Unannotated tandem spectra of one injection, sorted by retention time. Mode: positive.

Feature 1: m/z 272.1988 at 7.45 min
272.197 (100), 159.066 (60), 270.186 (52), 172.072 (35), 184.075 (35), 160.070 (19), 183.071 (6), 185.085 (6), 186.075 (6), 175.060 (5), 199.098 (5), 200.101 (5), 207.839 (5), 214.116 (5), 173.084 (4), 226.125 (4), 154.065 (4), 155.063 (4), 254.196 (4), 187.101 (4)

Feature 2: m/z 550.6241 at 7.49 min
550.627 (100), 95.048 (12), 298.338 (11), 379.210 (11), 289.197 (11), 184.063 (10), 332.343 (10), 189.157 (9), 229.146 (8), 303.305 (8), 547.367 (8), 548.797 (7), 253.060 (7), 367.371 (6), 237.146 (6), 296.209 (6), 355.148 (6), 520.371 (6), 468.376 (6)

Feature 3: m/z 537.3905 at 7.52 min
537.393 (100), 535.389 (8), 500.143 (6), 368.167 (6), 321.162 (5), 285.901 (5), 534.365 (5), 385.276 (4), 286.203 (4), 268.186 (3), 369.207 (3), 370.193 (2)

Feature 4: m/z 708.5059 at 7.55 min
551.330 (100), 495.267 (91), 607.388 (73), 552.328 (51), 496.267 (42), 439.208 (36), 663.456 (36), 608.395 (35), 383.141 (20), 664.455 (14), 484.726 (11), 151.859 (9), 497.274 (9), 552.448 (8), 440.200 (8), 441.180 (7), 665.450 (7), 706.514 (7), 327.077 (6), 364.179 (6), 708.508 (6), 661.455 (6), 281.232 (6), 496.090 (4)

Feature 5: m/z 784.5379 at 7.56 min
122.097 (100), 123.094 (23), 124.089 (21), 495.256 (8), 607.399 (8), 551.322 (5), 496.275 (5), 663.458 (4), 116.138 (4)

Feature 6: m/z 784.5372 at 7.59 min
122.097 (100), 123.094 (26), 124.092 (16), 495.270 (10), 607.391 (9), 116.145 (8), 552.317 (7), 496.265 (6), 613.652 (5)

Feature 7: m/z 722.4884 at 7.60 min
685.435 (100), 551.327 (63), 495.264 (47), 607.388 (44), 439.204 (36), 608.395 (29), 496.267 (22), 552.335 (21), 663.452 (14), 440.197 (13), 664.462 (9), 686.422 (8), 383.146 (8), 384.150 (7), 482.483 (6), 497.271 (6), 327.077 (5), 609.377 (5), 364.178 (4)

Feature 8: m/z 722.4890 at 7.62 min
685.431 (100), 495.262 (54), 439.203 (47), 551.333 (33), 607.394 (25), 383.140 (24), 496.255 (21), 608.387 (20), 663.450 (12), 686.435 (11), 552.326 (7), 687.455 (7), 441.192 (6), 327.088 (4), 497.278 (4), 703.448 (4), 553.330 (4)

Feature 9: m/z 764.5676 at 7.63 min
102.126 (100), 607.398 (15), 664.429 (12), 495.259 (8), 726.362 (7), 551.367 (7), 439.192 (7), 440.242 (7), 725.367 (7), 442.224 (6), 727.367 (6)

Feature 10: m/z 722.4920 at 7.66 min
685.428 (100), 607.387 (45), 551.326 (38), 495.257 (30), 439.196 (21), 686.443 (21), 552.332 (19), 496.264 (14), 383.128 (14), 663.451 (14), 608.387 (11), 440.192 (10), 553.341 (10), 384.135 (6), 497.271 (5), 364.152 (5), 609.401 (4), 665.446 (4)

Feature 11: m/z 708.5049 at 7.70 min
495.262 (100), 551.323 (77), 607.389 (66), 439.209 (52), 663.456 (39), 496.255 (27), 552.329 (26), 664.443 (24), 440.203 (23), 608.384 (19), 705.473 (18), 383.132 (12), 609.388 (11), 327.081 (9), 619.441 (8), 357.155 (8), 610.400 (7), 667.251 (7), 480.215 (6), 665.512 (6), 440.335 (6), 667.388 (6), 384.144 (4)

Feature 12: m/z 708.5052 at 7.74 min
495.260 (100), 607.386 (43), 551.328 (36), 608.389 (30), 439.204 (27), 496.271 (24), 552.323 (18), 383.124 (16), 497.273 (16), 663.443 (14), 559.614 (10), 664.458 (10), 553.332 (10), 476.284 (9), 441.200 (9), 175.035 (8), 521.271 (7), 705.442 (7), 317.044 (7), 609.401 (7), 667.253 (7), 237.970 (6), 665.479 (5), 666.466 (5), 665.240 (5)

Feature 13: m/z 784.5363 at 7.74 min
122.098 (100), 124.086 (19), 607.381 (12), 123.095 (10), 274.188 (4), 496.274 (4), 664.477 (4)

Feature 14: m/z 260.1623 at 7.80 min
260.163 (100), 175.062 (41), 159.067 (19), 188.074 (11), 186.051 (8), 147.069 (7), 162.056 (7), 176.064 (6), 258.145 (6), 200.070 (4), 244.106 (4), 174.075 (4), 187.102 (3), 146.060 (3), 172.080 (3), 160.064 (3), 189.074 (2)

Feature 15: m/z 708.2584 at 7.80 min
667.238 (100), 669.234 (45), 668.245 (27), 651.206 (16), 671.205 (12), 685.240 (10), 383.086 (10), 670.232 (9), 653.201 (9), 652.212 (8), 333.052 (8), 279.110 (7), 439.209 (7), 435.118 (6), 317.037 (6), 551.327 (6), 433.118 (6), 607.388 (5), 335.055 (5), 495.262 (5), 399.099 (4), 463.063 (4), 668.721 (4), 334.061 (4)

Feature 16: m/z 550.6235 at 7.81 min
550.629 (100), 313.181 (75), 286.180 (10), 343.154 (10), 270.188 (7), 548.354 (7), 209.119 (6), 287.206 (6), 502.396 (6), 229.155 (6), 548.632 (6), 263.208 (6), 312.177 (6), 271.199 (6), 298.334 (5), 429.845 (5), 268.178 (4), 547.685 (4), 313.383 (3)

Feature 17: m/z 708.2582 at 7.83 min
667.236 (100), 669.231 (49), 668.238 (47), 383.083 (16), 670.234 (11), 652.210 (11), 651.203 (10), 653.208 (10), 333.057 (9), 317.034 (7), 417.113 (6), 595.134 (6), 299.025 (6), 461.062 (6), 191.134 (5), 335.051 (5), 433.124 (5), 667.744 (5), 671.213 (5), 435.113 (4), 686.233 (4), 685.249 (4), 655.178 (4), 334.037 (4), 421.086 (4), 436.116 (4)

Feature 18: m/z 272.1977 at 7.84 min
272.201 (100), 270.181 (41), 172.070 (24), 175.064 (20), 184.076 (18), 185.082 (18), 159.069 (17), 173.079 (10), 188.065 (9), 130.064 (9), 198.101 (9), 182.062 (8), 160.072 (7), 167.075 (7), 189.078 (6), 246.272 (6), 187.084 (6), 174.059 (5), 176.057 (5), 226.126 (5), 186.086 (5)

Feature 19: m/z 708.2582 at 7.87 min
667.238 (100), 669.231 (55), 668.236 (28), 653.204 (18), 299.021 (17), 433.117 (17), 551.326 (15), 317.038 (14), 383.086 (11), 271.074 (8), 435.114 (8), 399.075 (8), 652.200 (8), 335.052 (7), 461.072 (7), 550.919 (7), 334.029 (7), 589.260 (7), 333.052 (6), 401.091 (6), 676.428 (6), 340.044 (6), 415.120 (6), 309.004 (6), 379.044 (6), 445.043 (6), 596.150 (6), 671.213 (6)

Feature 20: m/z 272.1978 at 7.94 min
270.182 (100), 159.066 (65), 184.079 (51), 185.081 (30), 175.060 (29), 172.073 (23), 188.062 (20), 168.070 (18), 186.135 (13), 192.131 (12), 160.092 (11), 200.102 (11), 145.047 (11), 146.063 (10), 174.075 (10), 192.069 (10), 211.123 (10), 161.050 (10), 239.083 (10), 269.198 (8), 186.048 (7)

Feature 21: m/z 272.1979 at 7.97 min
272.200 (100), 159.065 (30), 184.073 (25), 270.184 (25), 186.085 (14), 175.063 (8), 172.074 (7), 188.064 (7), 198.087 (7), 185.090 (6), 174.085 (5), 160.039 (5), 168.081 (5), 181.907 (5)

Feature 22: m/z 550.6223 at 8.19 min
550.630 (100), 299.344 (18), 298.344 (18), 548.334 (10), 314.214 (9), 547.409 (8), 288.190 (7), 313.187 (6), 508.358 (6), 513.415 (6), 548.577 (5)

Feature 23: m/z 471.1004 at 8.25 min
172.118 (100), 116.054 (15), 275.120 (12), 168.976 (12), 145.102 (10), 174.110 (10), 264.027 (9), 417.320 (9), 286.036 (9), 266.061 (8), 323.273 (8), 469.406 (6), 288.023 (5)

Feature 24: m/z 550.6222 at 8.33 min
550.623 (100), 298.352 (21), 286.185 (14), 547.496 (10), 236.988 (9), 299.336 (9), 135.002 (9), 314.201 (8), 375.156 (8), 176.133 (8), 282.215 (7), 117.951 (7), 159.154 (6), 532.463 (6), 466.403 (6), 158.969 (5), 379.161 (5), 512.402 (5), 548.407 (4)

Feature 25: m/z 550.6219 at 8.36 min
550.625 (100), 298.344 (9), 548.331 (9), 465.233 (7), 286.179 (6), 441.498 (6), 272.197 (6), 299.360 (6), 548.794 (6), 547.347 (5), 375.205 (5), 324.314 (5), 548.605 (5), 117.958 (4)

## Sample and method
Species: Pseudomonas aeruginosa
Mass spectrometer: microTOF LC
Study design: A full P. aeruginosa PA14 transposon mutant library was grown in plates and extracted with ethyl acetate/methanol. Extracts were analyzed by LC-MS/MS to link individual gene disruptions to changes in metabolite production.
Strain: PA14
Genotype: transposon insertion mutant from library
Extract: ethyl acetate/methanol
Title: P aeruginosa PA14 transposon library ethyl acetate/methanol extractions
